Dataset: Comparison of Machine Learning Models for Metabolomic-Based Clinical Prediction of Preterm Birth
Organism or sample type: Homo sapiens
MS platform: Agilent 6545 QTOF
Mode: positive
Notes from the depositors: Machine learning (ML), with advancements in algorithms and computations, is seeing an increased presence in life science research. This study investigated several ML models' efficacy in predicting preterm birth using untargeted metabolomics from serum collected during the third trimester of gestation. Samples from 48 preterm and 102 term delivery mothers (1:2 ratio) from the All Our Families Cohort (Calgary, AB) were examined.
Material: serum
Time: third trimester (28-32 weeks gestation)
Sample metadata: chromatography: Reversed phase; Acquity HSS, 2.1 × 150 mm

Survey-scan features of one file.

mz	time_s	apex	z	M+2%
216.123	217	1.1e3	-	-
219.110	218	3.8e3	1	-
221.078	218	3.4e3	1	-
259.151	218	1.4e3	-	-
180.100	218	1.2e3	-	-
194.078	218	6.0e2	-	-
478.251	218	3.3e3	1	-
515.283	218	1.0e3	-	-
624.371	218	5.4e2	-	-
174.091	218	5.8e2	-	-
175.084	218	5.5e2	-	-
228.133	218	5.5e2	-	-
217.103	219	2.9e3	-	-
374.203	219	6.0e2	-	-
316.211	219	5.7e2	-	-
189.123	219	2.4e3	-	-
437.225	219	1.4e3	1	-
275.136	219	1.4e3	-	-
556.309	219	8.9e2	-	-
653.361	219	5.8e2	-	-
215.089	219	2.5e3	-	-
190.084	220	6.0e2	-	-
413.215	220	3.3e3	1	-
249.157	220	2.4e3	1	-
198.044	220	1.8e3	-	-
144.081	220	1.4e3	-	-
106.041	220	1.1e3	-	-
227.175	221	3.0e3	1	-
97.036	221	1.8e3	-	-
171.099	221	1.4e3	-	-
234.110	221	3.1e3	1	-
117.549	221	1.3e3	-	-
219.083	221	1.0e3	-	-
213.073	221	8.2e2	-	-
303.141	222	1.8e3	-	-
253.104	222	1.7e3	-	-
272.185	222	1.0e3	-	-
184.097	222	8.6e2	-	-
172.097	222	8.2e2	-	-
119.960	222	5.5e2	-	-
531.313	222	1.4e3	1	-
283.166	222	1.3e3	-	-
158.096	222	8.3e2	-	-
254.174	222	5.9e2	-	-
344.157	222	1.5e3	-	-
263.080	223	6.6e2	-	-
115.075	223	5.2e2	-	-
300.201	223	1.4e3	-	-
112.075	223	1.1e3	-	-
161.065	223	8.1e2	-	-
265.154	223	8.0e2	-	-
193.998	223	5.3e2	-	-
238.104	224	1.1e3	-	-
203.066	224	8.9e2	-	-
127.040	224	8.1e2	-	-
107.049	224	7.1e2	-	-
90.022	224	3.3e3	-	-
217.098	224	2.3e3	1	-
151.059	224	1.9e3	2	-
102.032	224	1.7e3	-	-
300.148	224	1.6e3	2	-
99.080	224	1.4e3	-	-
259.114	224	9.6e2	-	-
241.016	224	9.5e2	-	-
242.033	224	7.6e2	-	-
162.567	224	5.9e2	-	-
107.966	224	5.7e2	-	-
343.149	224	5.2e2	-	-
271.052	224	5.0e2	-	-
180.578	224	2.9e3	-	-
99.028	224	2.5e3	-	-
206.088	224	2.5e3	2	-
136.046	224	2.1e3	-	-
187.096	224	1.2e3	-	-
142.555	224	9.5e2	-	-
365.126	224	7.8e2	-	-
188.563	224	7.7e2	-	-
205.105	224	7.4e2	-	-
317.090	224	6.8e2	-	-
383.136	224	6.6e2	-	-
281.174	224	6.5e2	-	-
131.551	224	6.3e2	-	-
122.044	225	3.0e3	-	-
249.070	225	1.8e3	-	-
130.030	225	1.8e3	-	-
169.086	225	1.6e3	-	-
151.075	225	1.1e3	-	-
192.073	225	9.8e2	-	-
335.157	225	9.3e2	-	-
111.037	225	7.2e2	-	-
243.054	225	1.0e3	-	-
91.054	225	5.1e2	-	-
653.361	225	1.4e3	-	-
243.083	225	7.8e2	-	-
90.976	225	5.2e2	-	-
193.094	226	1.1e3	-	-
365.177	226	9.6e2	-	-
114.055	226	5.6e2	-	-
171.065	226	5.3e2	-	-
156.138	226	5.0e2	-	-
249.156	226	7.3e2	-	-
252.134	226	2.2e3	-	-
245.099	226	1.6e3	-	-
352.222	226	9.8e2	-	-
206.117	226	5.9e2	-	-
330.178	227	2.1e3	1	-
154.086	227	6.0e2	-	-
499.251	227	5.8e2	-	-
319.135	227	2.2e3	-	-
140.107	227	2.0e3	-	-
239.138	227	1.4e3	-	-
269.137	227	6.1e2	-	-
211.144	227	5.8e2	-	-
190.084	228	4.0e3	1	-
155.107	228	1.7e3	-	-
343.031	228	1.6e3	-	-
283.166	228	8.4e2	-	-
185.079	228	1.6e3	-	-
168.101	229	1.1e3	-	-
388.183	229	9.6e2	-	-
379.183	229	7.7e2	-	-
344.157	229	7.6e2	-	-
236.090	229	5.4e2	-	-
178.084	229	3.7e3	-	-
205.083	229	3.5e3	1	-
171.112	229	2.4e3	-	-
144.102	229	1.6e3	-	-
125.107	229	1.0e3	-	-
156.102	229	8.8e2	-	-
410.227	229	5.7e2	-	-
197.078	230	3.1e3	-	-
221.078	230	3.0e3	1	-
193.084	230	2.3e3	-	-
174.058	230	1.2e3	-	-
295.131	230	1.1e3	-	-
272.122	230	7.6e2	-	-
432.209	230	7.2e2	-	-
464.235	230	6.1e2	-	-
142.031	230	6.0e2	-	-
158.154	230	2.1e3	-	-
546.296	230	1.5e3	1	-
139.075	230	1.1e3	-	-
315.147	230	1.0e3	3	-
123.116	230	6.4e2	-	-
167.068	230	5.4e2	-	-
102.091	230	2.1e3	-	-
240.121	230	5.6e2	-	-
483.256	231	2.9e3	-	-
182.034	231	1.2e3	-	-
160.169	231	1.2e3	-	-
169.133	231	1.1e3	-	-
134.547	231	9.6e2	-	-
153.091	231	6.1e2	-	-
177.051	231	5.4e2	-	-
243.120	231	2.8e3	1	-
160.053	231	1.2e3	-	-
90.507	231	1.1e3	-	-
361.172	231	1.0e3	-	-
97.065	231	9.4e2	-	-
248.127	231	5.5e2	-	-
294.133	231	3.3e3	-	-
111.080	231	1.4e3	-	-
291.131	231	7.9e2	-	-
152.107	231	5.7e2	-	-
217.105	231	5.2e2	-	-
246.169	232	3.5e3	-	-
188.070	232	3.4e3	-	-
505.301	232	2.2e3	1	-
490.251	232	1.1e3	-	-
484.260	232	7.3e2	-	-
115.076	232	6.1e2	-	-
360.188	232	5.2e2	-	-
290.158	232	5.1e2	-	-
237.109	232	1.2e3	-	-
307.128	232	6.4e2	-	-
215.089	232	1.3e3	-	-
556.309	232	8.0e2	-	-
295.078	232	5.2e2	-	-
524.283	233	8.0e2	-	-
195.063	233	7.9e2	-	-
299.145	233	1.3e3	-	-
125.523	234	6.5e2	-	-
171.101	234	6.3e2	-	-
171.065	234	3.4e3	-	-
138.091	234	3.4e3	-	-
242.175	234	3.1e3	1	-
224.163	234	1.3e3	-	-
215.029	234	9.4e2	-	-
256.024	234	7.5e2	-	-
309.181	234	5.2e2	-	-
250.084	234	1.2e3	-	-
191.044	234	8.6e2	-	-
273.064	234	7.5e2	-	-
104.536	235	7.8e2	-	-
233.126	235	3.0e3	-	-
330.178	235	1.7e3	-	-
258.206	235	7.3e2	-	-
199.058	235	5.4e2	-	-
240.159	235	5.0e2	-	-
208.094	236	1.6e3	-	-
179.127	236	1.2e3	-	-
295.132	236	1.2e3	-	-
171.112	236	3.8e3	1	-
147.042	236	3.2e3	-	-
214.007	236	2.7e3	-	-
144.102	236	2.3e3	-	-
191.029	236	7.9e2	-	-
88.039	236	7.5e2	-	-
405.217	236	6.0e2	-	-
289.125	237	1.7e3	-	-
490.251	237	9.8e2	-	-
146.056	237	5.9e2	-	-
352.221	237	5.4e2	-	-
194.117	237	2.7e3	-	-
445.230	237	1.6e3	-	-
338.192	237	1.5e3	-	-
446.227	237	7.8e2	-	-
125.541	237	6.7e2	-	-
259.054	237	6.1e2	-	-
101.020	237	2.3e3	-	-
247.078	237	2.3e3	-	-
178.083	237	1.7e3	-	-
245.126	237	1.6e3	1	-
95.049	237	1.4e3	-	-
105.033	237	1.3e3	-	-
206.012	237	1.3e3	-	-
521.295	237	9.2e2	-	-
488.272	237	8.2e2	-	-
128.070	237	7.7e2	-	-
110.026	237	7.4e2	-	-
303.132	237	6.9e2	-	-
126.531	237	5.4e2	-	-
344.227	238	3.0e3	1	-
124.076	238	1.4e3	-	-
256.115	238	9.0e2	-	-
327.200	238	8.7e2	-	-
121.534	238	8.6e2	-	-
148.562	238	5.6e2	-	-
255.170	238	2.2e3	1	-
345.177	238	2.0e3	1	-
176.068	238	1.7e3	-	-
170.081	238	1.4e3	-	-
211.057	238	7.0e2	-	-
409.203	238	6.4e2	-	-
98.518	238	5.6e2	-	-
181.122	238	5.4e2	-	-
320.124	238	8.9e2	-	-
109.064	238	5.1e2	-	-
202.047	239	1.6e3	-	-
154.086	239	5.5e2	-	-
404.214	239	3.4e3	-	-
203.029	239	1.2e3	-	-
269.185	239	7.0e2	-	-
589.319	239	3.7e3	1	-
499.252	239	1.7e3	1	-
548.292	239	7.2e2	-	-
631.330	239	5.5e2	-	-
478.251	240	1.6e3	1	-
544.280	240	5.6e2	-	-
183.101	240	2.8e3	1	-
654.346	240	2.1e3	1	-
275.140	240	1.7e3	-	-
764.430	240	1.5e3	-	-
189.014	240	1.4e3	-	-
501.267	240	8.3e2	-	-
183.063	240	7.9e2	-	-
229.140	240	7.4e2	-	-
146.540	240	7.0e2	-	-
686.371	240	6.3e2	1	-
218.138	240	5.1e2	-	-
559.308	240	2.6e3	1	-
158.048	240	2.0e3	-	-
163.044	240	5.5e2	-	-
388.219	241	2.5e3	1	-
151.073	241	1.4e3	-	-
137.534	241	1.2e3	-	-
612.335	241	7.7e2	1	-
299.140	241	6.9e2	-	-
915.502	241	5.2e2	-	-
305.148	241	1.1e3	-	-
427.230	241	7.4e2	-	-
601.319	241	1.1e3	1	-
839.450	241	9.6e2	1	-
557.293	241	7.9e2	-	-
179.068	242	4.1e3	1	-
386.204	242	2.0e3	-	-
363.161	242	1.8e3	1	-
245.186	242	1.5e3	-	-
728.382	242	1.5e3	1	-
199.058	242	1.3e3	-	-
113.096	242	6.7e2	-	-
261.067	242	5.9e2	-	-
317.154	242	5.6e2	-	-
603.334	242	5.1e2	-	-
390.248	242	2.1e3	1	-
255.120	242	1.5e3	1	-
192.100	242	8.6e2	-	-
301.151	242	7.6e2	-	-
204.099	242	5.7e2	-	-
475.290	242	5.0e2	-	-
700.388	243	3.4e3	1	7
253.104	243	2.8e3	1	-
265.104	243	6.6e2	-	-
290.158	243	5.6e2	-	-
251.088	243	1.4e3	-	-
189.050	243	8.2e2	-	-
196.058	243	8.2e2	-	-
180.100	243	1.3e3	-	-
667.377	243	1.1e3	-	-
190.084	244	9.2e2	-	-
536.271	244	6.0e2	-	-
253.163	244	5.8e2	-	-
270.190	244	5.8e2	-	-
213.073	244	4.0e3	1	-
294.167	244	6.0e2	-	-
174.112	244	8.3e2	-	-
463.290	244	1.0e3	-	-
155.107	244	5.7e2	-	-
123.092	244	5.3e2	-	-
100.075	245	2.0e3	-	-
542.301	245	1.9e3	-	-
97.065	245	1.2e3	-	-
293.185	245	8.7e2	-	-
260.185	245	7.3e2	-	-
308.688	245	5.4e2	-	-
191.128	245	6.2e2	-	-
115.076	245	5.9e2	-	-
524.283	245	1.8e3	1	-
211.058	245	9.4e2	-	-
243.120	246	3.7e3	1	-
184.169	246	5.1e2	-	-
616.369	246	1.4e3	1	-
115.041	246	1.0e3	-	-
753.448	246	6.6e2	-	-
335.659	246	5.0e2	-	-
275.080	246	1.9e3	-	-
127.039	246	1.1e3	-	-
169.085	246	8.8e2	-	-
167.031	246	6.0e2	-	-
112.515	246	5.1e2	-	-
594.325	247	2.2e3	1	-
219.099	247	1.2e3	-	-
113.023	247	9.7e2	-	-
398.204	247	7.4e2	-	-
211.144	247	6.6e2	-	-
640.360	247	2.9e3	1	-
259.115	247	1.8e3	-	-
441.246	247	1.7e3	-	-
289.125	247	1.2e3	-	-
189.014	247	1.1e3	-	-
114.091	247	5.1e2	-	-
317.206	247	3.9e3	1	-
227.125	247	1.3e3	-	-
177.050	247	5.0e2	-	-
127.055	248	1.4e3	-	-
255.084	248	1.2e3	-	-
289.152	248	1.0e3	-	-
243.138	248	8.3e2	-	-
632.363	248	7.8e2	1	-
260.166	248	9.9e2	-	-
116.106	248	8.1e2	-	-
161.561	248	6.1e2	-	-
121.101	248	5.6e2	-	-
136.562	248	5.2e2	-	-
202.084	249	3.0e3	-	-
81.520	249	2.4e3	-	-
472.241	249	8.0e2	-	-
126.091	249	6.3e2	-	-
186.068	249	2.7e3	1	35
453.230	249	5.6e2	-	-
163.073	249	1.7e3	-	-
271.115	249	1.0e3	-	-
141.091	249	7.4e2	-	-
205.089	249	5.1e2	-	-
241.104	250	3.7e3	1	-
371.227	250	5.9e2	-	-
201.110	250	1.1e3	-	-
112.533	250	1.1e3	-	-
345.196	250	8.4e2	-	-
99.080	250	7.6e2	-	-
189.050	250	2.4e3	-	-
221.128	250	1.6e3	-	-
127.074	250	1.5e3	-	-
183.033	250	7.8e2	-	-
322.211	250	5.9e2	-	-
305.148	250	5.8e2	-	-
245.186	251	2.9e3	1	-
753.450	251	1.8e3	1	-
257.099	251	1.6e3	-	-
207.108	251	1.3e3	-	-
253.154	251	1.0e3	-	-
509.272	251	8.7e2	1	-
202.596	251	7.0e2	-	-
173.080	251	6.5e2	-	-
263.138	251	5.8e2	-	-
165.052	251	1.8e3	-	-
200.164	251	1.4e3	-	-
275.138	251	7.4e2	-	-
195.063	251	6.4e2	-	-
626.351	252	3.0e3	1	-
